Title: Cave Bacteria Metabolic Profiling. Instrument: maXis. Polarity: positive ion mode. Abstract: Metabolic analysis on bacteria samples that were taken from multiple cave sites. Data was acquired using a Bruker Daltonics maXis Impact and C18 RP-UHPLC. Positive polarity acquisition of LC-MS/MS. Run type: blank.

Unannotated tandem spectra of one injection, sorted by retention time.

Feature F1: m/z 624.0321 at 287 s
large [over 10%]	540.004, 622.029
small [up to 10%]	331.953, 351.958, 393.969, 413.975, 415.971, 455.985, 475.991, 477.988, 541.005, 558.014, 624.032

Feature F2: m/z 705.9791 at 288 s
large [over 10%]	150.954, 267.077, 294.860, 365.238, 428.050, 435.887, 566.496, 602.023, 622.024, 624.030, 644.010, 645.011, 648.340, 705.982

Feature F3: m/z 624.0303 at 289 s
large [over 10%]	540.004, 622.029
small [up to 10%]	331.952, 351.959, 393.969, 413.976, 415.970, 455.985, 475.992, 477.987, 541.007, 558.014, 624.030

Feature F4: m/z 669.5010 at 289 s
large [over 10%]	540.002, 602.015, 622.028, 623.034, 624.030
small [up to 10%]	163.979, 308.940, 331.209, 455.991, 477.992, 479.001, 491.374, 493.871, 541.009

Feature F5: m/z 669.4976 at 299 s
large [over 10%]	539.995, 602.020, 622.024, 623.031
small [up to 10%]	131.959, 380.173, 415.985, 453.682, 477.977, 478.008, 533.270, 541.007, 657.507, 658.527

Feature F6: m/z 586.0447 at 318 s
large [over 10%]	145.054, 225.089, 227.928, 279.823, 288.991, 393.968, 413.985, 445.262, 475.989, 528.123, 558.013, 559.012, 568.878, 586.044

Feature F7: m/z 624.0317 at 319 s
large [over 10%]	540.005, 622.029
small [up to 10%]	331.952, 351.959, 393.969, 413.975, 415.972, 455.985, 475.992, 477.988, 541.007, 558.014, 624.031

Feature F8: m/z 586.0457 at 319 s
large [over 10%]	245.937, 246.960, 285.955, 328.937, 352.950, 392.003, 413.977, 455.987, 472.039, 475.985, 492.269, 503.021, 558.014, 586.048

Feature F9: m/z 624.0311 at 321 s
large [over 10%]	540.004, 622.029
small [up to 10%]	289.942, 331.953, 351.959, 393.970, 413.976, 415.971, 455.986, 475.991, 477.987, 541.008, 558.014, 624.031

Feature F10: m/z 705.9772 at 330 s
large [over 10%]	203.085, 247.185, 399.198, 465.108, 477.115, 509.233, 549.084, 570.254, 602.022, 611.098, 622.023, 644.007, 656.321, 705.973

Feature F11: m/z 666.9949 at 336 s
large [over 10%]	85.097, 596.635, 622.025, 623.033, 624.000
small [up to 10%]	102.050, 110.071, 140.049, 241.085, 257.096, 269.940, 278.113, 415.964, 558.008

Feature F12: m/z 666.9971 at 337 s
large [over 10%]	331.956, 348.693, 396.962, 460.993, 519.998, 540.005, 622.026, 622.102, 623.034
small [up to 10%]	124.086, 171.111, 199.072, 422.218, 477.986

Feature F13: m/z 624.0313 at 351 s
large [over 10%]	540.005, 622.029
small [up to 10%]	331.953, 351.959, 393.969, 413.975, 415.972, 455.986, 475.992, 477.988, 541.006, 558.014, 624.033

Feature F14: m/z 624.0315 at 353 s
large [over 10%]	540.004, 622.029
small [up to 10%]	331.953, 351.959, 393.970, 413.975, 415.970, 455.985, 475.991, 477.987, 541.008, 558.014, 624.033

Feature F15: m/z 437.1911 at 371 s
large [over 10%]	119.050, 132.991, 164.925, 187.081, 209.076, 230.160, 272.201, 295.191, 331.183, 347.184, 377.090, 407.190, 419.185, 437.189

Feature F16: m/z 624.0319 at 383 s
large [over 10%]	540.005, 622.029
small [up to 10%]	289.942, 331.952, 351.959, 393.969, 413.975, 415.972, 455.985, 475.991, 477.988, 541.008, 558.014, 624.032

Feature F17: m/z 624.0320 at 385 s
large [over 10%]	540.005, 622.029
small [up to 10%]	289.940, 331.953, 351.958, 393.969, 413.977, 415.971, 455.985, 475.992, 477.987, 541.007, 558.013, 624.032

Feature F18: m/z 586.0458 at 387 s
large [over 10%]	263.197, 264.120, 290.913, 299.207, 309.174, 311.127, 313.231, 339.192, 455.991, 476.007, 494.003, 558.012, 559.001, 586.046

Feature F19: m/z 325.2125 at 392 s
large [over 10%]	105.071, 107.091, 117.074, 119.085, 149.133, 253.152, 277.166, 285.276, 325.212
small [up to 10%]	217.197, 221.892, 255.133, 284.294, 307.296

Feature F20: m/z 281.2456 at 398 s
large [over 10%]	121.028, 149.022, 149.133, 150.026
small [up to 10%]	93.069, 105.068, 107.083, 109.100, 121.099, 122.033, 135.115, 168.043, 195.115, 225.129

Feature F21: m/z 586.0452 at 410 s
large [over 10%]	331.961, 393.964, 413.976, 455.986, 475.995, 494.000, 495.999, 558.010, 559.015, 586.045
small [up to 10%]	226.181, 256.267, 351.247, 560.020

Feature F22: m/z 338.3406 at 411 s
large [over 10%]	93.070, 109.101, 125.096, 145.101, 156.141, 157.136, 160.085, 177.161, 206.159, 222.232, 239.166, 243.043, 322.323, 338.341

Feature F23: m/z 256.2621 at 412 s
large [over 10%]	115.964, 256.263
small [up to 10%]	116.114, 130.120, 135.117, 136.120, 141.068, 143.087, 155.081, 172.174, 183.121, 195.137, 211.059, 254.162

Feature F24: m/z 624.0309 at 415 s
large [over 10%]	540.004, 622.028
small [up to 10%]	331.953, 351.959, 393.970, 413.975, 415.971, 455.985, 475.992, 477.988, 541.006, 558.014, 624.031

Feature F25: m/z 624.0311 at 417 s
large [over 10%]	540.004, 622.028
small [up to 10%]	289.941, 331.952, 393.969, 413.974, 415.970, 455.986, 475.992, 477.988, 541.006, 558.014, 624.031

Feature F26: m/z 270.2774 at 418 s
large [over 10%]	111.078, 121.068, 128.062, 143.089, 145.099, 147.115, 163.108, 163.145, 187.148, 188.117, 215.141, 228.152, 230.168, 270.278

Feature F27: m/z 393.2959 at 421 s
large [over 10%]	149.023, 150.028, 393.295
small [up to 10%]	93.032, 135.099, 151.027, 167.033, 196.065, 302.237, 313.160, 323.194, 347.194, 391.277, 391.321

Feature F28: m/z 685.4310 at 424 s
large [over 10%]	167.137, 167.176, 292.156, 292.230, 293.209, 319.226, 332.255, 343.234, 361.162, 374.228, 387.287, 523.401, 683.551, 685.431

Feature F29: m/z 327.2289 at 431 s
large [over 10%]	109.069, 171.111, 189.158, 220.867, 228.891, 255.209, 261.894, 327.228
small [up to 10%]	125.056, 144.996, 167.144, 191.146, 199.022, 256.262

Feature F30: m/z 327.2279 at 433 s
large [over 10%]	95.085, 165.115, 215.888, 233.896, 327.228
small [up to 10%]	117.091, 122.975, 176.010, 202.882, 230.143, 237.893, 253.257, 256.883, 286.201

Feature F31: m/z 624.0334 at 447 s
large [over 10%]	540.005, 622.029
small [up to 10%]	289.943, 331.953, 351.959, 393.969, 413.975, 415.972, 455.986, 475.992, 477.989, 541.008, 558.016, 624.031

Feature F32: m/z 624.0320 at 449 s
large [over 10%]	540.005, 622.029
small [up to 10%]	290.927, 331.955, 351.959, 393.970, 413.975, 415.972, 455.987, 475.993, 477.988, 541.008, 558.016, 624.033

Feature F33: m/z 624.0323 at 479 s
large [over 10%]	540.004, 622.029
small [up to 10%]	331.954, 351.959, 393.969, 413.975, 415.971, 455.985, 475.992, 477.988, 541.005, 558.014, 624.033

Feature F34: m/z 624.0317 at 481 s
large [over 10%]	540.004, 622.029
small [up to 10%]	289.943, 331.952, 351.958, 393.970, 413.975, 415.971, 455.986, 475.992, 477.987, 541.006, 558.015, 624.032

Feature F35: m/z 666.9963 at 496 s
large [over 10%]	455.974, 491.247, 514.058, 540.001, 542.007, 545.253, 558.024, 602.022, 622.028, 622.140, 623.026, 639.056
small [up to 10%]	176.971, 354.960

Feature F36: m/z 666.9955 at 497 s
large [over 10%]	415.968, 540.008, 602.023, 622.024, 623.032
small [up to 10%]	129.099, 268.177, 349.124, 372.208, 381.453, 411.263, 475.998, 477.996, 491.167

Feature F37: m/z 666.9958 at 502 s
large [over 10%]	539.999, 602.017, 622.029, 623.026
small [up to 10%]	159.068, 174.103, 339.395, 393.969, 414.931, 479.380, 481.432, 520.105, 523.634, 587.326

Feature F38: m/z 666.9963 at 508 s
large [over 10%]	540.000, 602.019, 622.025, 623.032
small [up to 10%]	138.110, 210.927, 358.979, 447.820, 483.431, 493.116, 564.175, 582.021, 612.209, 624.029

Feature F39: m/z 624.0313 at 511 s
large [over 10%]	540.004, 622.029
small [up to 10%]	289.941, 331.952, 351.958, 393.969, 413.975, 415.971, 455.986, 475.992, 477.988, 541.006, 558.014, 624.032

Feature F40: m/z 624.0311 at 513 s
large [over 10%]	540.004, 622.029
small [up to 10%]	331.952, 393.968, 413.975, 415.970, 455.986, 475.991, 477.987, 541.006, 558.014, 624.032

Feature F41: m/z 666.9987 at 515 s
large [over 10%]	540.005, 602.022, 622.029, 623.024
small [up to 10%]	111.075, 160.969, 275.036, 395.964, 413.971, 424.504, 469.728, 535.554, 539.245, 622.144

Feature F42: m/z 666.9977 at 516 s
large [over 10%]	313.210, 602.012, 622.026, 622.124, 623.033
small [up to 10%]	256.105, 353.422, 533.518, 540.002, 541.014, 573.210, 587.653, 629.005, 638.347

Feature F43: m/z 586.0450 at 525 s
large [over 10%]	110.072, 129.102, 256.952, 274.927, 316.978, 335.211, 393.966, 413.970, 474.128, 475.986, 501.440, 525.154, 558.017, 586.045

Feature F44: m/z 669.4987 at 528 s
large [over 10%]	296.138, 308.954, 477.983, 525.582, 558.019, 582.011, 602.020, 622.027, 623.027
small [up to 10%]	174.883, 328.865, 414.969, 534.042, 540.008

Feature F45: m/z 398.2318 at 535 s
large [over 10%]	113.963, 115.959, 133.968, 247.931, 254.924, 287.947, 295.976, 316.942, 331.950, 373.961
small [up to 10%]	285.944, 311.948, 376.953, 393.963

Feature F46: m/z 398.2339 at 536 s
large [over 10%]	113.964, 115.959, 116.961, 117.958, 133.969, 243.937, 247.932, 269.933, 311.946, 331.951, 373.965, 393.967
small [up to 10%]	288.933, 289.945

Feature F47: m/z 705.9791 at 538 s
large [over 10%]	168.007, 211.144, 309.943, 331.216, 398.821, 538.026, 548.889, 568.314, 602.012, 602.091, 617.948, 644.012, 645.010, 705.985

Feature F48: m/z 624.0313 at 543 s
large [over 10%]	540.004, 622.029
small [up to 10%]	289.941, 331.953, 351.959, 393.970, 413.976, 415.970, 455.986, 475.992, 477.988, 541.007, 558.014, 624.033

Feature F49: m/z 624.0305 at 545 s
large [over 10%]	540.004, 622.029
small [up to 10%]	331.952, 351.958, 393.969, 413.975, 415.972, 455.985, 475.992, 477.988, 541.005, 558.014, 624.031

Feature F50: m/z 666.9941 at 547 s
large [over 10%]	348.236, 455.991, 540.006, 622.026, 623.025, 626.600
small [up to 10%]	205.190, 241.073, 337.931, 456.990, 542.106, 599.976, 603.023, 624.025

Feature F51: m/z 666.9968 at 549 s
large [over 10%]	540.004, 622.026, 623.031
small [up to 10%]	188.001, 268.900, 295.188, 346.921, 357.207, 383.463, 414.777, 418.994, 602.022, 622.133, 624.028

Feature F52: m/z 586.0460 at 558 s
large [over 10%]	168.998, 186.928, 237.115, 264.928, 274.941, 312.001, 329.953, 428.750, 455.987, 475.996, 540.755, 558.015, 560.023, 586.049

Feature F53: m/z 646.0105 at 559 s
large [over 10%]	155.982, 211.054, 219.114, 254.093, 323.177, 367.815, 393.804, 394.909, 407.145, 476.694, 531.248, 592.753, 604.243, 644.008

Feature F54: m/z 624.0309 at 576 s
large [over 10%]	540.005, 622.029
small [up to 10%]	331.952, 351.959, 393.969, 413.975, 415.971, 455.986, 475.992, 477.988, 541.006, 558.016, 624.031

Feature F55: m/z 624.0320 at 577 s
large [over 10%]	540.004, 622.029
small [up to 10%]	289.942, 331.953, 351.957, 393.970, 413.976, 415.972, 455.985, 475.992, 477.987, 541.006, 558.014, 624.031

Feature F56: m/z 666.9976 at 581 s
large [over 10%]	129.098, 157.141, 331.953, 369.204, 436.805, 453.936, 475.185, 496.087, 505.146, 540.002, 602.015, 622.027, 622.105, 623.036

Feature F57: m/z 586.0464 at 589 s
large [over 10%]	139.055, 185.161, 199.178, 215.142, 247.026, 331.213, 341.239, 386.888, 459.650, 471.129, 475.993, 558.016, 559.013, 586.045

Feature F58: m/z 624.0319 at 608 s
large [over 10%]	540.004, 622.029
small [up to 10%]	331.954, 351.959, 393.970, 413.976, 415.969, 455.986, 475.992, 477.988, 541.008, 558.015, 624.032

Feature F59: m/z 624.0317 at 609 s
large [over 10%]	540.005, 622.029
small [up to 10%]	269.937, 331.953, 351.959, 393.969, 413.975, 415.971, 455.987, 475.992, 477.988, 541.008, 558.015, 624.032

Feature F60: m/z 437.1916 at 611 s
large [over 10%]	159.967, 164.924, 211.097, 295.191, 300.054, 310.161, 437.189
small [up to 10%]	120.043, 127.996, 148.992, 161.017, 273.029, 399.171, 414.000

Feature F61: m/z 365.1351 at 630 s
large [over 10%]	109.102, 124.093, 137.949, 145.102, 161.130, 163.118, 263.206, 267.965, 271.248, 304.224, 305.251, 321.200, 327.222, 365.134

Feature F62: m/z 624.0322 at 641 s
large [over 10%]	540.005, 622.029
small [up to 10%]	327.228, 331.952, 351.959, 393.969, 413.974, 415.969, 455.986, 475.991, 477.987, 541.005, 558.015, 624.033

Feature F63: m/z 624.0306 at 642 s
large [over 10%]	540.004, 622.029
small [up to 10%]	289.941, 331.952, 393.969, 413.974, 415.972, 455.986, 475.991, 477.987, 541.007, 558.015, 624.032

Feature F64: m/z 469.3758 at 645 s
large [over 10%]	96.080, 104.971, 135.115, 140.067, 175.127, 185.014, 210.047, 254.102, 255.104, 287.172, 288.180, 393.070, 466.531, 469.378

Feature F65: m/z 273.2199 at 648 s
large [over 10%]	109.100, 117.066, 147.117, 161.094, 171.082, 187.113, 203.143, 205.155, 215.141, 254.242, 255.208, 258.199, 271.201, 273.218

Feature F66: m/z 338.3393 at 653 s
large [over 10%]	109.099, 338.339
small [up to 10%]	95.083, 99.084, 100.076, 144.140, 157.093, 171.155, 191.182, 205.876, 221.069, 266.155, 321.281, 336.256

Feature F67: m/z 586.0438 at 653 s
large [over 10%]	301.138, 373.981, 391.973, 393.973, 475.983, 558.011, 559.017, 586.045
small [up to 10%]	144.002, 146.910, 146.982, 182.968, 343.222, 455.990

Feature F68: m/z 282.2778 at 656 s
large [over 10%]	95.084, 97.063, 105.068, 107.084, 143.083, 149.130, 155.083, 159.075, 161.095, 169.100, 197.132, 215.180, 227.181, 255.171

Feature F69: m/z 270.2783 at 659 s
large [over 10%]	95.085, 102.092, 111.080, 145.100, 159.080, 161.094, 163.110, 188.118, 197.133, 201.162, 213.158, 229.121, 258.198, 270.277

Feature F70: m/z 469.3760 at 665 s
large [over 10%]	104.971, 287.173, 288.176, 469.377
small [up to 10%]	175.075, 175.154, 189.095, 208.167, 282.857, 284.270, 305.185, 429.260, 431.404, 467.537

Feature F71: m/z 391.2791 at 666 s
large [over 10%]	149.021, 150.028, 391.275
small [up to 10%]	124.962, 135.122, 160.973, 167.029, 181.051, 184.984, 238.058, 247.110, 310.153, 348.205, 389.299

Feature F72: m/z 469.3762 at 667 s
large [over 10%]	287.174, 288.175, 466.253, 469.376
small [up to 10%]	104.968, 184.888, 251.088, 327.229, 375.248, 409.342, 413.271, 423.322, 467.373, 467.532

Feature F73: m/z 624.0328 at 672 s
large [over 10%]	540.005, 622.029
small [up to 10%]	331.953, 351.958, 393.970, 413.978, 415.971, 455.987, 457.982, 475.991, 477.988, 541.008, 558.014, 624.031

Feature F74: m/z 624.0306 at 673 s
large [over 10%]	540.004, 622.029
small [up to 10%]	269.937, 331.953, 351.960, 393.971, 413.976, 415.972, 455.986, 475.991, 477.988, 541.007, 558.015, 624.032

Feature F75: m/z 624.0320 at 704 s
large [over 10%]	540.005, 622.029
small [up to 10%]	289.943, 331.952, 351.960, 393.969, 413.974, 415.972, 455.988, 475.992, 477.988, 541.007, 558.016, 624.031

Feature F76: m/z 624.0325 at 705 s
large [over 10%]	540.004, 622.029
small [up to 10%]	289.942, 331.953, 351.958, 393.969, 413.975, 415.971, 455.985, 475.992, 477.988, 541.006, 558.015, 624.033

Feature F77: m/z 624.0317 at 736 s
large [over 10%]	540.005, 622.029
small [up to 10%]	331.952, 351.957, 393.969, 413.976, 415.970, 455.986, 475.992, 477.989, 541.005, 558.015, 624.032

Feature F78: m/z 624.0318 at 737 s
large [over 10%]	540.004, 622.029
small [up to 10%]	331.953, 351.960, 393.969, 413.976, 415.972, 455.986, 475.992, 477.987, 541.007, 558.015, 624.031

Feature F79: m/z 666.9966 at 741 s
large [over 10%]	341.228, 540.012, 550.277, 602.017, 622.027, 623.038
small [up to 10%]	129.102, 172.069, 285.155, 347.165, 406.892, 409.933, 414.239, 598.453

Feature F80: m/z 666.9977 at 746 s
large [over 10%]	540.010, 622.027, 623.029
small [up to 10%]	216.103, 222.155, 222.852, 248.124, 467.095, 471.107, 507.709, 540.998, 575.792, 604.967, 626.998

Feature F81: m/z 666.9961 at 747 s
large [over 10%]	159.116, 385.692, 394.281, 540.005, 622.025, 623.029
small [up to 10%]	114.093, 129.125, 410.702, 442.787, 459.120, 542.277, 602.018, 615.819

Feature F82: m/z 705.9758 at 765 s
large [over 10%]	136.076, 168.097, 170.957, 433.864, 540.013, 547.418, 602.021, 621.476, 622.030, 644.005, 645.012
small [up to 10%]	331.216, 364.183, 514.819

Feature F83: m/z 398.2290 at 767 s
large [over 10%]	115.959, 133.970, 247.933, 290.926, 295.975, 373.962, 393.967
small [up to 10%]	113.963, 212.911, 229.920, 311.950, 331.954, 333.950, 395.970

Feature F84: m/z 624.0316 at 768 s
large [over 10%]	540.004, 622.029
small [up to 10%]	289.943, 331.952, 351.958, 393.970, 413.976, 415.971, 455.985, 475.992, 477.987, 541.005, 558.014, 624.031

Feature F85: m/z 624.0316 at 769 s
large [over 10%]	540.004, 622.029
small [up to 10%]	331.952, 351.958, 393.970, 413.975, 415.971, 455.985, 475.991, 477.987, 541.006, 558.014, 624.032

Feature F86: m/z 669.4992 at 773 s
large [over 10%]	540.001, 602.021, 622.025, 623.028
small [up to 10%]	290.995, 310.013, 415.834, 455.987, 464.542, 472.498, 477.981, 562.003, 586.916, 621.850

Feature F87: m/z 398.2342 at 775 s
large [over 10%]	115.959, 116.958, 117.962, 133.970, 229.923, 247.929, 254.926, 269.934, 289.936, 316.981, 331.950, 353.959, 373.965, 395.959

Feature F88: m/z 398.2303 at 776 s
large [over 10%]	115.959, 133.971, 373.965, 393.971
small [up to 10%]	243.932, 245.939, 247.931, 274.934, 311.947, 313.947, 316.979, 331.952, 346.987, 353.958

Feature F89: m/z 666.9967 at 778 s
large [over 10%]	622.027, 623.026, 624.044
small [up to 10%]	112.076, 331.954, 383.190, 393.906, 417.083, 455.984, 479.097, 507.252, 540.005, 544.868, 602.014

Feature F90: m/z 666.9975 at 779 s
large [over 10%]	477.987, 540.000, 622.026, 623.024
small [up to 10%]	329.186, 347.884, 374.990, 476.011, 531.775, 558.019, 582.007, 602.027, 606.263, 624.030

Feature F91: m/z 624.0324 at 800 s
large [over 10%]	540.005, 622.029
small [up to 10%]	331.953, 351.958, 393.969, 413.975, 415.972, 455.986, 457.982, 475.993, 477.988, 541.008, 558.016, 624.030
